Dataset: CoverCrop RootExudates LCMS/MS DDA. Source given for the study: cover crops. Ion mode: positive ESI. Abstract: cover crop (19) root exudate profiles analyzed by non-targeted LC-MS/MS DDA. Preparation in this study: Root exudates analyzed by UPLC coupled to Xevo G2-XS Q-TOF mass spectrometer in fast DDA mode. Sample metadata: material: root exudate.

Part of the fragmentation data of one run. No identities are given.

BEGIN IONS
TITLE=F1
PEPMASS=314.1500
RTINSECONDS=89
255.124 15
250.102 5
220.080 9
198.095 5
193.119 6
180.051 5
177.025 6
175.119 15
168.064 10
167.125 18
164.064 12
164.054 11
162.077 5
158.092 6
156.996 10
152.143 6
152.112 22
149.025 5
144.062 7
137.064 10
136.063 100
130.051 10
122.097 9
116.076 18
115.096 9
114.105 5
114.058 8
113.072 8
112.090 16
112.077 32
110.095 6
110.026 5
100.119 11
100.069 6
98.074 14
97.031 31
END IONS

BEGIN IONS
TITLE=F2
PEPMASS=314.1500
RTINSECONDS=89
175.124 7
175.116 6
164.066 11
157.116 6
141.102 4
140.073 9
136.064 100
116.084 9
112.081 12
100.110 7
97.037 9
97.033 7
97.026 6
96.086 6
70.066 26
END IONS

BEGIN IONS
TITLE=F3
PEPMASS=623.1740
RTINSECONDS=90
445.127 6
444.133 100
393.197 8
349.027 4
346.030 4
346.018 6
345.033 33
345.019 20
313.081 5
301.988 5
266.077 5
265.080 19
265.065 47
100.117 6
100.113 10
END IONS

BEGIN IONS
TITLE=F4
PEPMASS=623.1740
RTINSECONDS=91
569.215 4
445.143 5
445.127 12
444.137 41
444.117 28
421.039 8
346.024 7
345.026 54
319.079 13
265.070 100
244.006 7
212.114 7
169.047 8
146.067 13
100.114 29
END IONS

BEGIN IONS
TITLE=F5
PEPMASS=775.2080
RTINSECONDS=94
775.212 100
643.181 5
642.083 6
609.163 5
580.036 5
567.153 10
530.005 5
514.967 10
514.864 5
512.086 6
504.034 5
402.003 5
367.162 6
252.089 7
206.057 8
200.801 14
END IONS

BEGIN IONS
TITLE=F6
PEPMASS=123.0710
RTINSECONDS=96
121.088 29
121.082 26
109.059 5
108.083 49
108.076 24
108.068 12
107.087 39
107.072 80
107.066 75
106.067 41
104.060 7
94.068 40
93.056 6
93.050 6
82.072 8
81.075 12
80.059 100
79.060 14
79.055 18
79.048 12
78.042 49
77.042 13
77.037 13
66.051 6
51.019 6
50.016 5
END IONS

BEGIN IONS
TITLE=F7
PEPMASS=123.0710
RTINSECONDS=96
121.088 28
121.081 17
108.084 20
108.077 26
108.071 11
107.079 13
107.070 100
106.076 13
106.066 16
94.066 9
92.048 8
83.079 5
82.074 18
81.056 15
80.064 13
80.057 48
79.061 4
79.054 14
79.039 5
78.052 7
78.043 39
78.033 5
77.038 26
69.066 4
END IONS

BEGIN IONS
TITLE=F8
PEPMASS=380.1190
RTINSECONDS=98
362.090 6
352.159 6
320.105 5
282.071 6
263.118 15
252.132 5
251.119 14
249.069 6
237.107 6
236.107 5
225.088 14
225.075 16
216.096 5
183.070 20
183.061 11
181.066 7
175.083 8
161.080 6
158.069 5
158.058 21
156.078 100
155.074 26
155.066 11
148.080 10
144.101 12
126.055 5
121.062 5
120.074 5
120.066 5
119.100 9
118.045 10
110.073 90
108.081 6
100.113 10
96.086 11
95.059 5
END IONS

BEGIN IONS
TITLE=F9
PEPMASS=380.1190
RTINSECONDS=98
337.220 7
302.098 8
297.133 10
251.091 13
237.125 6
225.087 30
198.122 6
195.044 9
192.054 17
183.073 16
183.066 42
179.101 7
175.095 6
175.088 13
169.017 7
167.036 10
162.090 7
160.077 17
158.060 39
156.075 100
155.095 8
155.062 12
149.058 7
140.049 12
136.054 6
131.141 11
125.069 12
123.044 10
122.073 6
112.088 6
111.081 14
110.071 82
109.072 6
100.118 9
96.047 5
95.048 7
END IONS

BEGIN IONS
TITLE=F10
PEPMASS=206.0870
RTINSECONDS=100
188.111 10
188.104 36
162.127 32
162.050 11
160.115 100
158.107 12
150.090 16
150.007 10
147.114 11
147.104 17
147.061 13
146.096 55
146.088 11
146.059 10
145.091 75
145.075 11
144.086 14
144.056 13
136.052 12
134.100 11
132.082 14
131.071 15
130.069 15
129.061 10
129.051 11
128.045 11
122.099 92
122.093 73
121.093 66
121.085 13
120.086 42
118.072 15
107.081 16
107.057 26
106.070 18
77.034 27
END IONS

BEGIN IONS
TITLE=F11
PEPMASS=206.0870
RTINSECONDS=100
188.110 16
178.119 5
173.086 6
170.023 5
162.101 7
161.119 5
160.113 21
159.103 9
150.126 5
147.090 5
147.067 6
146.103 19
146.095 19
146.048 12
145.091 45
145.082 6
144.078 5
144.070 6
143.062 6
143.026 5
137.082 5
136.065 7
134.102 12
132.086 13
122.100 100
122.093 60
121.089 10
120.080 52
120.071 9
119.048 5
117.055 5
113.036 5
113.018 5
107.072 8
103.050 9
91.060 8
END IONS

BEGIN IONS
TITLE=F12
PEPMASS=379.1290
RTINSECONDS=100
321.102 8
317.078 6
316.134 10
303.014 11
280.112 6
262.134 6
244.128 6
228.102 6
228.066 5
225.083 14
221.980 6
218.098 13
217.118 9
217.106 31
205.998 9
191.086 10
187.090 9
178.128 7
176.079 5
175.084 6
160.078 22
160.068 5
158.060 100
156.075 10
148.053 11
145.063 8
144.066 6
123.045 9
120.082 14
118.089 14
118.084 12
118.080 7
114.052 11
110.073 13
109.095 5
79.055 6
END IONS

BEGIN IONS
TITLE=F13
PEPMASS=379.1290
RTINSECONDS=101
362.025 15
343.156 21
303.987 12
293.114 11
276.156 10
276.066 12
269.013 11
250.101 14
242.062 13
239.049 12
225.069 13
218.105 29
218.094 34
217.111 48
205.135 11
201.059 10
183.065 30
183.031 10
171.064 11
166.076 11
160.081 9
160.065 19
158.066 100
158.058 79
149.097 14
141.001 12
140.075 9
129.060 11
125.044 10
120.082 42
118.082 13
110.083 21
110.069 23
100.111 21
99.056 9
83.085 16
END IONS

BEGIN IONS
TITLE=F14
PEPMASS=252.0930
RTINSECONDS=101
227.143 12
225.144 6
206.085 7
193.058 22
193.051 74
174.095 8
173.107 10
162.076 7
160.036 8
158.084 6
153.046 7
150.129 6
149.020 100
148.109 7
146.036 11
145.040 7
141.068 8
139.072 6
137.982 6
135.042 6
132.082 6
130.050 11
122.099 76
121.028 8
120.087 10
115.022 6
110.097 7
110.069 7
104.110 7
102.021 6
96.079 6
95.066 8
86.061 10
85.038 8
85.029 7
77.041 8
END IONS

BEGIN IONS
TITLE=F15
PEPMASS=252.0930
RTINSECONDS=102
236.097 4
208.133 5
194.055 19
193.119 11
193.080 4
193.049 46
184.055 5
174.099 7
162.060 9
149.082 12
149.024 100
148.120 5
148.046 15
124.076 4
123.102 8
122.095 19
120.084 8
106.065 7
104.112 4
103.057 6
93.033 4
85.032 6
END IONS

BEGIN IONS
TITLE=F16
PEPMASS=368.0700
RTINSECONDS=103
345.830 6
332.135 8
309.170 7
309.114 7
291.140 9
288.061 8
287.073 9
251.144 5
248.018 5
242.080 5
225.045 5
220.057 7
214.137 7
213.122 7
207.144 5
207.076 5
207.065 6
201.101 5
201.009 5
190.070 6
185.025 4
181.069 5
165.098 9
160.042 100
156.071 10
151.079 4
145.018 5
143.068 5
126.058 5
122.068 4
110.074 14
110.069 5
110.033 4
108.039 10
100.114 9
87.060 10
END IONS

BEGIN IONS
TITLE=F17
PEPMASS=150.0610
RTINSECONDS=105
148.113 7
136.097 6
136.065 9
132.079 5
123.029 9
122.058 6
120.048 7
117.063 14
117.053 9
108.091 25
108.080 100
107.094 11
107.073 86
107.052 14
106.073 7
106.064 32
104.065 9
94.075 6
94.057 7
93.070 6
93.057 5
93.051 6
81.051 5
77.038 6
68.980 16
65.036 5
END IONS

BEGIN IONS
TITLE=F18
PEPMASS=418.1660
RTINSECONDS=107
389.110 5
377.283 11
371.810 5
345.178 4
329.118 8
304.211 4
289.140 7
278.114 5
257.024 6
251.088 9
235.076 14
226.103 4
226.082 5
215.147 5
211.072 5
210.085 19
210.073 5
205.038 5
193.046 8
192.072 10
192.064 8
175.037 11
166.085 25
165.070 4
164.072 100
162.032 5
149.058 7
147.043 5
146.063 22
142.060 6
136.082 7
129.102 8
120.084 59
120.079 27
111.048 10
110.085 5
END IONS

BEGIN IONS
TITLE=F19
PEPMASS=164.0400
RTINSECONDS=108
146.061 15
128.049 10
119.074 24
119.068 12
118.065 79
117.058 100
116.050 6
103.054 38
92.058 5
91.054 90
77.039 23
END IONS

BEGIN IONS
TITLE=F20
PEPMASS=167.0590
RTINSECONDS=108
121.085 68
120.081 6
104.058 100
103.056 12
103.048 6
94.073 6
84.963 4
78.043 13
77.039 6
END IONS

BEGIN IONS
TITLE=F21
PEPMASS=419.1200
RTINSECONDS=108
375.159 5
357.152 5
287.122 4
287.041 5
279.070 5
276.076 15
259.094 4
257.131 7
250.142 6
238.094 12
226.099 4
210.076 32
201.051 5
196.988 5
196.057 5
192.075 6
192.063 27
191.040 4
183.138 8
165.086 6
165.076 8
164.080 24
164.070 100
160.066 8
156.082 6
147.064 4
146.064 10
146.056 9
140.072 7
131.043 5
124.044 7
122.062 5
121.089 6
121.083 7
116.076 5
100.115 5
END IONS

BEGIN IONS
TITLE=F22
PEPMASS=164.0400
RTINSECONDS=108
146.061 18
128.050 7
119.073 26
118.065 89
117.058 100
116.051 10
103.055 40
102.048 5
92.058 7
91.054 91
77.039 26
END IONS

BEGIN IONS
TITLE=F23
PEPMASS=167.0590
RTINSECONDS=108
121.084 75
120.080 7
104.058 100
103.054 25
94.075 9
92.061 6
91.053 5
84.959 7
80.059 5
79.055 5
78.042 14
77.040 10
END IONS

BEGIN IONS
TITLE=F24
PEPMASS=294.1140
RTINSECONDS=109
277.178 8
267.064 9
242.115 8
233.027 7
231.024 10
230.151 9
219.111 8
214.098 7
199.031 13
192.100 8
186.061 14
186.052 10
179.975 8
179.115 8
174.081 10
174.058 11
169.090 10
165.052 6
148.038 9
147.087 21
139.079 7
138.095 6
130.048 62
130.026 13
128.069 16
125.115 6
121.086 10
120.081 100
108.088 9
107.073 11
103.058 11
103.050 8
93.071 14
92.063 8
84.050 7
84.045 6
END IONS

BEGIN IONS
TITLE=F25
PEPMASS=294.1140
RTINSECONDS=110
277.091 6
242.084 5
234.043 5
224.101 7
222.092 5
210.992 5
205.093 9
202.069 5
201.063 8
199.038 8
195.999 4
175.121 7
175.003 5
174.060 12
166.104 5
166.091 8
164.041 6
151.035 4
148.045 6
147.082 13
131.052 11
130.092 12
130.051 62
128.075 5
125.062 9
121.062 6
120.087 55
120.081 100
119.081 5
115.059 6
112.046 5
104.052 4
101.062 4
84.086 4
84.080 16
84.048 9
END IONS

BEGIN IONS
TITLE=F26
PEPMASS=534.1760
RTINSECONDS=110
522.033 6
473.189 4
460.058 6
427.062 5
427.042 5
392.006 5
391.100 9
386.039 6
370.156 4
370.128 13
369.135 15
369.111 100
369.058 6
340.047 4
335.102 4
323.132 7
297.069 5
282.127 4
271.097 6
269.069 4
242.991 6
238.028 12
215.135 5
210.077 5
210.050 5
204.046 5
204.032 24
173.064 5
173.054 11
166.088 7
166.082 4
166.034 4
131.044 5
103.054 4
END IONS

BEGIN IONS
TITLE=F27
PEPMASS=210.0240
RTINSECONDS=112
182.056 4
182.043 5
167.073 11
166.082 10
166.068 9
165.059 7
165.047 8
164.116 5
164.105 11
164.075 14
164.055 100
151.026 6
150.060 6
149.072 4
149.025 9
146.065 16
146.059 32
138.095 5
138.063 6
136.081 12
136.076 11
136.038 8
134.104 7
132.076 7
123.060 6
122.064 5
121.096 6
120.954 7
120.082 14
119.076 8
118.066 20
116.052 5
108.999 5
106.070 7
106.064 5
103.056 22
END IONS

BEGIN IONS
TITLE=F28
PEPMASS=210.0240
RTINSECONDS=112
192.131 5
178.090 14
166.079 14
166.068 7
165.059 29
164.121 9
164.113 12
164.102 11
164.054 100
160.082 4
157.071 4
151.092 7
146.062 26
140.051 6
139.043 5
136.081 6
136.075 17
134.102 7
132.078 6
124.071 5
122.100 4
120.080 6
119.073 5
118.067 4
118.059 5
117.060 9
107.083 8
106.061 6
105.077 5
95.022 5
91.053 8
79.059 9
END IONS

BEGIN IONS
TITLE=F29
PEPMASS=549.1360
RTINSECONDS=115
532.255 8
514.230 9
514.049 5
513.178 5
469.236 9
454.746 6
449.027 7
420.107 17
415.164 12
405.116 6
385.089 100
384.145 6
367.104 6
367.076 13
363.185 6
359.135 6
353.149 10
340.092 7
338.081 6
321.078 5
294.096 21
262.116 6
250.041 8
243.047 6
223.048 10
222.022 7
221.020 5
220.008 11
219.008 8
217.077 5
202.039 5
176.018 13
175.008 81
141.071 5
126.057 5
120.082 9
END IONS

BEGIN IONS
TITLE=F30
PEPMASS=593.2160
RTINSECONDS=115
576.299 15
576.255 40
559.176 17
540.273 16
537.107 22
529.002 19
512.177 26
509.231 25
473.068 45
431.238 25
429.181 20
429.080 16
428.148 15
389.054 16
381.082 16
370.175 26
370.117 17
365.000 16
361.069 15
344.164 40
343.110 17
331.864 18
317.188 20
303.140 35
294.182 15
294.073 15
270.125 16
269.036 16
251.106 45
251.091 100
225.020 20
221.003 16
215.030 17
210.058 15
204.109 18
166.087 23
END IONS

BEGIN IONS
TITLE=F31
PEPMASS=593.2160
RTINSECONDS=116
576.247 8
576.208 8
548.047 8
516.888 8
492.160 9
474.300 10
446.067 9
431.181 8
427.145 8
397.159 8
396.150 8
393.128 11
384.144 9
368.083 9
367.170 8
348.036 8
345.169 15
345.158 17
344.162 19
342.122 8
335.168 9
310.158 18
308.040 8
299.029 11
297.130 7
296.162 9
296.137 8
279.133 10
252.129 12
251.104 18
251.092 100
231.107 23
222.050 11
203.060 7
120.079 9
97.075 7
END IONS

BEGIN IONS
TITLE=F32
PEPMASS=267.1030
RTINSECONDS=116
232.146 4
224.095 4
164.111 5
162.089 4
122.104 6
121.090 13
120.081 100
103.055 11
91.056 4
END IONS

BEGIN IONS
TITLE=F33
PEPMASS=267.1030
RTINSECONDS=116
221.147 11
220.059 4
214.084 5
208.094 8
207.107 5
196.101 4
191.036 22
164.115 8
162.094 6
155.047 5
136.104 4
135.050 7
128.055 6
124.049 9
121.092 17
121.084 12
121.070 10
120.083 91
120.077 100
112.088 13
111.053 5
110.077 5
110.067 12
103.052 12
95.052 5
93.079 14
70.066 8
END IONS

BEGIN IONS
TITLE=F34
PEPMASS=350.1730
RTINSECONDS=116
334.073 18
333.190 10
305.178 15
304.170 14
294.152 19
289.162 7
287.103 9
267.145 11
267.136 30
263.118 9
262.106 8
244.092 12
231.090 10
230.152 9
230.138 18
205.054 12
189.134 9
187.038 22
181.096 6
173.050 6
164.122 9
164.109 19
164.072 7
161.102 10
159.044 100
157.132 13
154.047 14
139.051 8
135.117 6
130.045 16
129.137 10
129.106 12
125.992 6
97.060 9
86.096 8
74.024 6
END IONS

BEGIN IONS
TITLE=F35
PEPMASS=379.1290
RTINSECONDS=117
377.183 34
363.198 35
334.158 40
329.099 28
326.179 42
316.969 28
302.012 28
282.147 30
247.066 33
241.118 43
239.068 43
234.119 27
234.082 36
220.067 66
218.119 39
217.107 100
201.132 78
200.111 67
198.117 26
187.143 43
183.073 61
175.122 31
175.037 27
174.078 37
170.028 26
164.105 54
156.077 45
152.076 28
152.037 55
151.065 56
133.065 34
129.070 26
118.090 45
109.073 30
98.985 31
70.068 54
END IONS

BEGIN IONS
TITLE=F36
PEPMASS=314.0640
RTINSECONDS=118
206.105 4
178.068 5
168.108 5
164.058 16
162.100 5
137.076 5
137.063 5
136.063 100
134.097 8
97.028 13
END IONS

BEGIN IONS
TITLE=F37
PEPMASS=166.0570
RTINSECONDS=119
157.094 5
138.058 9
135.099 9
131.077 4
130.063 12
124.073 6
120.082 100
118.070 5
108.080 9
104.058 18
104.054 10
103.055 76
102.043 5
93.073 5
93.068 8
93.034 6
91.064 12
91.056 15
84.968 9
84.960 30
79.055 6
77.041 23
END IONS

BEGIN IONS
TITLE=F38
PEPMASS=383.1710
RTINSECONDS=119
367.187 9
357.127 5
352.186 5
294.042 8
293.127 5
290.143 8
269.141 9
259.060 10
250.109 9
241.123 5
232.101 5
222.123 8
212.045 5
209.077 6
203.007 7
198.138 8
194.103 5
193.103 15
192.102 100
187.053 19
185.093 7
175.127 5
175.117 11
173.132 5
164.086 6
164.071 6
163.039 5
150.076 7
146.059 5
139.069 5
136.083 14
116.076 9
114.135 9
98.079 5
95.091 11
92.056 5
END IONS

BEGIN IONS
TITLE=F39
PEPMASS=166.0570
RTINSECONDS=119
159.054 5
148.114 21
140.049 5
139.082 5
139.056 11
133.094 6
122.105 10
121.092 5
120.092 15
120.087 36
120.080 39
115.033 5
110.048 5
110.010 6
107.050 4
106.072 5
104.055 7
103.054 100
95.050 5
94.069 6
93.077 5
93.043 6
92.042 4
91.058 12
84.960 28
79.056 6
77.039 19
67.027 4
65.043 6
65.038 5
END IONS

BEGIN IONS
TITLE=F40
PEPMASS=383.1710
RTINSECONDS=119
365.151 9
353.148 9
322.054 14
306.023 6
294.000 6
281.036 7
255.151 15
246.100 8
240.146 7
234.052 6
230.995 9
227.139 7
210.095 7
209.096 11
197.096 9
196.115 7
193.109 10
192.106 100
187.053 27
180.068 13
175.118 10
162.083 12
156.087 10
152.050 7
151.003 12
148.089 15
148.077 7
140.010 9
137.098 10
133.062 6
125.064 8
114.133 12
111.064 10
110.080 8
101.062 6
72.086 15
END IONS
